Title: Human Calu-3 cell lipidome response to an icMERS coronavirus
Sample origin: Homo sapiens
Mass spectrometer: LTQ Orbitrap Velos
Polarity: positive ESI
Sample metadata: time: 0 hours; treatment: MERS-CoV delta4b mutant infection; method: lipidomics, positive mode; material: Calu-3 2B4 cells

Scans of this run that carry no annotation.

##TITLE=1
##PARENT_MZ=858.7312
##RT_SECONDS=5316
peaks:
183.9661, 1.000
840.7809, 0.159
841.7622, 0.137
799.0629, 0.110
773.7202, 0.058
594.6398, 0.057
675.8838, 0.057
774.3739, 0.043
717.8445, 0.040
674.6201, 0.038
602.5368, 0.037
799.9844, 0.036
467.3685, 0.032
604.8705, 0.030
814.8707, 0.030
730.7983, 0.029
728.6309, 0.028
587.7927, 0.026
$$$$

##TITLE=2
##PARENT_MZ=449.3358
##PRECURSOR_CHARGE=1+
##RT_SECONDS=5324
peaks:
431.3545, 1.000
389.3939, 0.542
432.4143, 0.367
290.1379, 0.332
142.1641, 0.321
391.2239, 0.311
141.1088, 0.297
291.2096, 0.294
309.2834, 0.209
289.0096, 0.175
413.6844, 0.145
86.0687, 0.113
148.9721, 0.110
433.3196, 0.096
407.1132, 0.093
390.2534, 0.088
405.2848, 0.086
269.1996, 0.081
$$$$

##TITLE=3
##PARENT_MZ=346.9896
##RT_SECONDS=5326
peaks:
329.3572, 1.000
289.2134, 0.558
330.3252, 0.296
187.1573, 0.276
262.0730, 0.256
305.1860, 0.219
273.1593, 0.205
287.2579, 0.201
304.2384, 0.178
250.1848, 0.128
311.3064, 0.111
306.0712, 0.106
263.1194, 0.104
328.2894, 0.103
249.2763, 0.102
265.1045, 0.099
105.0022, 0.094
151.0753, 0.092
$$$$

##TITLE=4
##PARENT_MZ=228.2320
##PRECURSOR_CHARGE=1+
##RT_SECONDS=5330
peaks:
210.1521, 1.000
128.1146, 0.833
170.1230, 0.507
211.1155, 0.452
168.1306, 0.338
169.0087, 0.290
186.0962, 0.231
212.1911, 0.152
114.1416, 0.151
193.1430, 0.146
183.1801, 0.142
186.9781, 0.094
95.1320, 0.086
153.0012, 0.068
175.1270, 0.063
165.1994, 0.058
172.1336, 0.057
126.0814, 0.055
$$$$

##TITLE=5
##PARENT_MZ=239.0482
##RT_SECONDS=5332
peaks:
179.0270, 1.000
197.0407, 0.655
138.0005, 0.599
180.9950, 0.440
196.0395, 0.305
162.0005, 0.296
116.9679, 0.243
182.1542, 0.113
117.9713, 0.093
195.0358, 0.058
180.0116, 0.053
156.0108, 0.053
221.2026, 0.040
196.1699, 0.039
222.1852, 0.038
138.9849, 0.030
120.9735, 0.023
181.0845, 0.022
$$$$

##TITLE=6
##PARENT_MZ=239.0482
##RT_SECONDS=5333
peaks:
179.0192, 1.000
197.0571, 0.397
221.1904, 0.350
196.1015, 0.140
222.1760, 0.107
133.0757, 0.103
193.1918, 0.085
182.1184, 0.063
203.2013, 0.045
195.1393, 0.044
180.9785, 0.043
165.1503, 0.030
211.1581, 0.030
179.9681, 0.028
126.9959, 0.025
$$$$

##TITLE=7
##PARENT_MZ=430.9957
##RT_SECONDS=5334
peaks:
98.9840, 1.000
208.9531, 0.329
311.2948, 0.256
104.9922, 0.231
210.9503, 0.145
312.3012, 0.039
171.8525, 0.032
233.0452, 0.031
318.9178, 0.028
166.1045, 0.028
307.8595, 0.026
426.4918, 0.026
212.1554, 0.025
$$$$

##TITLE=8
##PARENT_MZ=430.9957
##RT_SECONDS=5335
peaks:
320.9491, 1.000
318.9818, 0.471
413.3752, 0.312
348.9835, 0.216
209.0122, 0.125
371.2740, 0.120
373.1928, 0.116
343.1115, 0.102
414.4478, 0.100
105.0299, 0.093
321.9565, 0.083
370.3493, 0.064
320.1533, 0.060
387.2555, 0.045
412.1671, 0.045
389.2081, 0.041
346.2104, 0.041
289.1779, 0.039
$$$$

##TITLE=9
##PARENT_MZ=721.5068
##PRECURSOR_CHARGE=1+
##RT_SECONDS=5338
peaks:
703.4728, 1.000
704.4194, 0.769
661.5994, 0.550
637.1519, 0.469
597.4957, 0.354
660.9108, 0.323
184.0386, 0.281
663.5049, 0.251
636.1283, 0.222
639.4507, 0.217
677.6751, 0.182
662.5655, 0.164
647.7123, 0.148
640.4534, 0.147
589.4536, 0.120
606.5172, 0.119
665.3972, 0.114
609.3552, 0.114
$$$$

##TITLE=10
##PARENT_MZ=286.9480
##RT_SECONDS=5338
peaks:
104.9921, 1.000
177.0675, 0.264
224.9643, 0.050
204.9574, 0.032
205.0458, 0.031
207.9596, 0.025
125.0005, 0.025
$$$$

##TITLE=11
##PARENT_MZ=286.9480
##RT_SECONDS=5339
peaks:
104.9706, 1.000
177.0645, 0.311
269.1395, 0.301
204.9632, 0.254
226.9687, 0.189
270.1267, 0.188
228.9976, 0.108
213.0816, 0.101
251.2815, 0.082
243.1298, 0.065
133.0076, 0.058
154.9675, 0.053
167.1579, 0.049
278.7173, 0.048
254.1795, 0.042
186.9673, 0.040
163.1457, 0.040
175.0686, 0.029
$$$$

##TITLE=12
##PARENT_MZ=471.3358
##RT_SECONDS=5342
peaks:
453.3725, 1.000
454.4352, 0.781
411.3185, 0.485
270.3248, 0.373
414.3103, 0.342
413.4722, 0.306
397.3570, 0.258
372.2733, 0.252
383.2791, 0.243
429.3551, 0.215
271.3297, 0.207
339.3540, 0.203
387.1431, 0.200
327.3086, 0.184
386.0094, 0.177
329.2603, 0.175
331.3108, 0.158
325.2756, 0.158
$$$$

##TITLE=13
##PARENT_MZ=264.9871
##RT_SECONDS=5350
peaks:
222.9770, 1.000
264.9871, 0.807
223.9782, 0.766
224.9790, 0.240
221.9928, 0.054
247.9725, 0.020
$$$$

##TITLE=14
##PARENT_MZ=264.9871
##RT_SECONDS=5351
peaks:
247.1826, 1.000
177.1543, 0.174
205.1356, 0.119
207.1201, 0.099
229.2009, 0.089
219.2584, 0.080
109.0688, 0.080
206.2460, 0.079
120.9815, 0.068
223.1778, 0.067
248.1873, 0.062
95.0718, 0.061
97.1218, 0.056
175.1455, 0.051
151.1158, 0.051
163.1384, 0.050
221.1754, 0.049
123.1348, 0.045
$$$$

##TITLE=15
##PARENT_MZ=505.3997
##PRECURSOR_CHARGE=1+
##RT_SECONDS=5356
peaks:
487.4178, 1.000
496.7906, 0.489
488.4156, 0.292
443.4287, 0.173
469.4262, 0.172
445.3890, 0.153
423.9651, 0.136
405.1317, 0.130
497.4287, 0.128
447.3791, 0.115
399.3483, 0.114
417.3003, 0.110
423.0656, 0.108
391.3076, 0.104
421.1280, 0.097
444.4257, 0.086
419.8040, 0.085
361.1810, 0.084
$$$$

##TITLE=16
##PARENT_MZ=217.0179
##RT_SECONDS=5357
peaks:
157.0602, 1.000
199.1895, 0.970
155.0775, 0.915
173.0832, 0.792
158.1309, 0.232
175.0961, 0.154
170.9600, 0.138
128.9919, 0.116
59.0727, 0.113
111.0626, 0.108
115.0776, 0.105
135.0753, 0.092
159.0608, 0.080
161.0754, 0.074
83.0382, 0.070
181.0645, 0.061
183.0782, 0.057
114.0986, 0.049
$$$$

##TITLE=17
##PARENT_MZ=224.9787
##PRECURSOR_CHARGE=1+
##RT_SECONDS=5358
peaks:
207.1353, 1.000
179.1279, 0.308
123.0415, 0.240
208.1653, 0.211
182.1997, 0.182
151.0604, 0.159
165.0561, 0.157
189.1099, 0.141
183.0916, 0.118
124.0854, 0.115
184.0348, 0.112
181.2050, 0.106
167.2008, 0.097
163.7940, 0.067
110.0427, 0.056
111.0319, 0.053
155.1171, 0.052
197.1295, 0.050
$$$$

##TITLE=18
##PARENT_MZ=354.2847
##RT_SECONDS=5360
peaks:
103.0752, 1.000
285.0099, 0.077
267.0010, 0.054
163.1337, 0.048
119.0707, 0.033
285.9020, 0.022
$$$$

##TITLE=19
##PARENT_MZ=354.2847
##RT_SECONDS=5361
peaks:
102.9894, 1.000
175.0014, 0.581
354.2864, 0.554
337.3141, 0.411
336.2741, 0.406
295.0797, 0.075
297.0764, 0.073
294.2387, 0.061
267.1661, 0.056
182.9976, 0.043
296.0984, 0.042
223.0065, 0.036
310.1865, 0.036
285.1098, 0.033
318.3166, 0.031
319.1955, 0.028
311.2322, 0.028
222.1383, 0.025
$$$$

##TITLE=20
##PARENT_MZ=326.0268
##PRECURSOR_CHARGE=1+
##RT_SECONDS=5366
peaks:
265.9707, 1.000
266.9678, 0.432
308.1731, 0.274
309.1586, 0.178
284.1787, 0.103
307.2053, 0.084
298.1546, 0.061
268.1231, 0.048
291.2400, 0.047
240.9898, 0.045
318.2298, 0.045
264.2325, 0.043
183.1980, 0.041
265.0571, 0.034
178.1548, 0.034
170.0222, 0.029
211.9370, 0.025
283.0393, 0.025
$$$$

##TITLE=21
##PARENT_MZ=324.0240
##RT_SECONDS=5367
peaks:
265.1203, 1.000
306.3378, 0.760
264.0348, 0.710
266.1223, 0.277
307.2388, 0.209
180.1499, 0.150
288.3270, 0.110
209.1519, 0.098
267.1876, 0.097
240.1904, 0.094
305.3326, 0.094
181.0983, 0.076
263.2107, 0.075
280.2636, 0.073
250.1097, 0.070
123.1220, 0.070
282.1659, 0.070
251.1808, 0.049
$$$$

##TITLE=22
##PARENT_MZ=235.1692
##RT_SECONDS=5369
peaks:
192.9283, 1.000
217.1523, 0.444
178.9985, 0.211
189.1252, 0.121
174.9772, 0.081
218.2262, 0.075
177.1520, 0.059
180.0702, 0.051
192.0193, 0.041
161.1019, 0.030
163.0623, 0.029
152.9825, 0.028
194.0089, 0.026
176.0723, 0.026
199.1065, 0.025
208.0029, 0.024
195.0612, 0.024
101.0972, 0.022
$$$$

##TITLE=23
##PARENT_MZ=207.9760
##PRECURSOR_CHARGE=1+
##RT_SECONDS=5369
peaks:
207.9761, 1.000
166.0858, 0.025
190.1226, 0.021
151.1225, 0.015
157.0233, 0.011
191.0703, 0.011
204.0146, 0.009
$$$$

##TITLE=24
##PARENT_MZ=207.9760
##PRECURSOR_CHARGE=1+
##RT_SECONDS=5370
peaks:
191.2008, 1.000
190.1764, 0.483
110.0641, 0.369
84.1086, 0.326
166.0259, 0.275
116.0559, 0.230
111.1118, 0.219
125.0555, 0.200
105.1271, 0.199
180.1089, 0.191
149.0904, 0.179
164.1963, 0.150
151.9491, 0.140
165.1461, 0.131
67.0760, 0.117
97.9827, 0.107
166.9675, 0.096
192.0238, 0.085
$$$$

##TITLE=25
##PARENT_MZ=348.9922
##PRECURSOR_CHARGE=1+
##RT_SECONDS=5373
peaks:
288.9828, 1.000
104.9923, 0.518
184.9851, 0.454
123.1175, 0.425
208.9569, 0.292
301.0305, 0.268
133.0748, 0.268
246.9987, 0.263
$$$$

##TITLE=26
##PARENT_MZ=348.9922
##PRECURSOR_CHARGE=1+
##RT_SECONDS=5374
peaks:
331.2871, 1.000
289.1973, 0.556
291.1702, 0.256
266.9875, 0.255
332.2654, 0.231
303.3069, 0.201
340.8790, 0.179
304.8989, 0.163
261.3029, 0.162
81.1159, 0.145
211.2196, 0.140
308.1870, 0.119
265.2648, 0.108
295.1921, 0.088
293.0966, 0.087
247.0576, 0.086
269.1038, 0.080
201.1400, 0.077
$$$$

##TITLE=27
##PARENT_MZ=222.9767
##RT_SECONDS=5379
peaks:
205.1349, 1.000
182.0862, 0.284
181.1074, 0.268
207.0748, 0.253
165.1698, 0.197
163.0011, 0.181
177.1165, 0.179
206.0437, 0.097
149.1631, 0.074
164.0914, 0.074
180.1564, 0.058
113.1330, 0.047
166.1968, 0.046
195.2313, 0.046
125.0238, 0.043
137.0507, 0.036
111.0861, 0.031
135.0565, 0.028
$$$$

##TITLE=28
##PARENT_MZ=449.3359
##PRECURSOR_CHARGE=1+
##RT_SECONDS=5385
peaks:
431.3773, 1.000
432.3886, 0.358
291.0659, 0.355
290.1625, 0.323
389.3270, 0.305
142.0883, 0.277
141.1124, 0.271
309.2219, 0.220
308.2558, 0.205
391.1359, 0.203
289.2113, 0.196
367.2228, 0.139
413.3361, 0.130
407.2734, 0.127
403.3553, 0.110
393.3819, 0.100
433.2334, 0.092
390.2086, 0.087
$$$$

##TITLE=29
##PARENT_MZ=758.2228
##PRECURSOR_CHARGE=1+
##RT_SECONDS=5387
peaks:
184.0734, 1.000
281.0511, 0.296
149.0450, 0.199
341.0174, 0.192
299.0616, 0.181
221.0842, 0.172
415.0357, 0.164
359.0284, 0.138
355.0687, 0.137
225.0430, 0.091
147.0653, 0.065
285.0093, 0.055
344.9755, 0.054
326.9648, 0.038
267.0006, 0.034
639.9389, 0.030
429.0843, 0.028
247.3086, 0.028
$$$$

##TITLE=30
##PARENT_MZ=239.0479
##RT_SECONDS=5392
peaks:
179.0269, 1.000
197.0408, 0.742
138.0004, 0.626
180.9950, 0.453
196.0395, 0.348
162.0004, 0.319
116.9680, 0.240
182.1539, 0.098
117.9711, 0.074
180.0114, 0.064
156.0109, 0.049
195.0366, 0.048
221.2016, 0.045
222.1852, 0.041
138.9837, 0.038
196.1706, 0.033
133.0863, 0.027
221.1514, 0.023
$$$$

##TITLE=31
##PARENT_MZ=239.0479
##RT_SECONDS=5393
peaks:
178.9722, 1.000
221.1726, 0.417
197.0322, 0.385
196.0450, 0.144
181.1053, 0.101
222.2422, 0.094
182.2174, 0.074
133.0933, 0.068
195.1511, 0.060
193.2095, 0.049
180.1236, 0.047
89.0032, 0.042
151.1040, 0.024
137.1165, 0.022
123.0166, 0.021
$$$$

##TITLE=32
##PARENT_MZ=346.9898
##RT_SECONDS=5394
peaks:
329.3288, 1.000
287.1846, 0.345
289.1912, 0.331
330.3576, 0.280
187.0497, 0.212
265.0469, 0.171
303.0302, 0.160
305.2351, 0.140
196.9933, 0.130
189.1689, 0.123
301.1071, 0.115
333.9373, 0.109
163.0937, 0.097
291.2366, 0.095
219.2115, 0.092
301.8254, 0.089
290.0952, 0.087
257.2588, 0.072
$$$$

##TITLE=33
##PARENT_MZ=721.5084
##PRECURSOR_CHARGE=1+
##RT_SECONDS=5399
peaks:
703.6775, 1.000
661.6636, 0.732
663.6573, 0.585
704.7090, 0.508
639.2277, 0.505
660.8313, 0.331
662.5748, 0.327
597.5975, 0.324
184.1085, 0.310
637.1959, 0.301
578.1536, 0.279
607.6492, 0.277
437.3448, 0.254
633.6373, 0.247
705.5636, 0.224
702.8944, 0.214
603.5444, 0.203
647.2667, 0.177
$$$$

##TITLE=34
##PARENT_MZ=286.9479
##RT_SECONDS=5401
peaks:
104.9921, 1.000
177.0676, 0.272
224.9647, 0.031
160.9757, 0.030
205.0454, 0.028
151.9065, 0.028
145.8326, 0.023
109.9985, 0.021
$$$$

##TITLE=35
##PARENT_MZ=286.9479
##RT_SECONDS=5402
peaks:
104.9876, 1.000
269.1672, 0.345
177.0056, 0.263
205.0421, 0.198
270.2269, 0.198
227.1489, 0.193
181.1097, 0.166
229.0957, 0.152
217.1133, 0.101
243.1950, 0.100
268.3316, 0.099
159.0183, 0.089
187.2326, 0.088
213.2080, 0.073
244.1218, 0.066
155.1391, 0.063
170.1013, 0.055
153.1067, 0.053
$$$$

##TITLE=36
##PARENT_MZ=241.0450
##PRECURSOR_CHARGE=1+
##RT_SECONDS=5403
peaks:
139.9974, 1.000
181.9791, 0.779
139.9684, 0.568
182.9920, 0.511
163.9685, 0.408
163.9974, 0.373
181.0237, 0.307
140.9812, 0.180
180.9951, 0.140
177.0086, 0.125
158.0082, 0.101
182.0084, 0.098
141.9653, 0.066
165.9652, 0.066
187.0044, 0.057
138.9848, 0.053
122.9698, 0.044
223.1450, 0.039
$$$$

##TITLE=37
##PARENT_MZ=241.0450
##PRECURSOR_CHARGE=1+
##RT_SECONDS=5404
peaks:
181.0105, 1.000
181.9602, 0.666
223.1667, 0.410
183.0480, 0.139
195.1474, 0.087
205.1365, 0.078
199.1014, 0.075
224.2664, 0.058
197.1851, 0.042
167.2046, 0.041
196.2028, 0.029
213.1798, 0.028
185.2224, 0.021
125.0381, 0.020
$$$$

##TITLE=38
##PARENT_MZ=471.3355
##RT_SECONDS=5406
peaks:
453.4359, 1.000
411.4196, 0.459
413.2789, 0.356
454.5217, 0.331
412.2559, 0.253
287.1364, 0.251
410.7557, 0.202
327.2906, 0.193
387.1388, 0.186
457.3867, 0.178
456.3157, 0.177
386.3418, 0.161
289.2563, 0.147
357.3335, 0.140
427.3541, 0.135
425.5153, 0.122
301.1977, 0.116
339.2776, 0.109
$$$$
